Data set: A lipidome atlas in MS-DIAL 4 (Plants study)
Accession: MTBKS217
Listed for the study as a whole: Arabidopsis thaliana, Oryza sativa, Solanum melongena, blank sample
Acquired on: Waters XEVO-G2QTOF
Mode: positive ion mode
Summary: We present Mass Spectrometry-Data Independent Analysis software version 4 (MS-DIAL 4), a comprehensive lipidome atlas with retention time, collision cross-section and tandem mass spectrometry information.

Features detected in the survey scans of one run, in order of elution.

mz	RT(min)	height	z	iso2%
812.5379	2.53	5.2e2	-	-
1169.9603	2.53	4.7e2	-	-
617.4116	2.55	1.7e3	-	-
182.1238	2.55	5.4e2	-	-
645.4098	2.55	5.1e2	-	-
1170.3077	2.55	3.9e2	-	-
167.1069	2.58	1.1e3	-	-
313.3114	2.58	6.8e2	-	-
547.3862	2.58	6.1e2	-	-
504.3276	2.58	3.7e2	-	-
265.2525	2.61	2.0e3	-	-
659.4613	2.61	8.0e2	-	-
371.1012	2.61	4.9e2	-	-
581.4126	2.61	4.8e2	-	-
1077.2301	2.64	2.3e3	3	-
757.4623	2.64	1.6e3	1	-
1060.5906	2.64	8.2e2	-	-
1083.5739	2.64	8.1e2	-	-
271.2743	2.67	1.7e3	-	-
1060.3348	2.67	1.2e3	-	-
769.5074	2.67	7.5e2	-	-
825.5544	2.67	5.0e2	-	-
643.4827	2.67	4.3e2	-	-
804.5149	2.67	3.0e2	-	-
309.2792	2.69	1.4e3	-	-
784.4637	2.69	1.2e3	-	-
149.0269	2.69	6.7e2	-	-
313.2747	2.69	3.9e2	-	-
799.5471	2.69	3.8e2	-	-
1170.6326	2.69	2.9e2	-	-
602.3306	2.72	2.6e3	-	-
1007.5543	2.72	2.3e3	2	-
761.4824	2.72	2.2e3	-	-
1040.3019	2.72	2.0e3	-	-
794.5285	2.72	1.8e3	1	-
1349.0707	2.72	1.5e3	-	-
1349.4120	2.72	1.4e3	-	-
1041.0724	2.72	1.0e3	-	-
1078.2401	2.72	8.6e2	3	-
349.2728	2.72	7.9e2	-	-
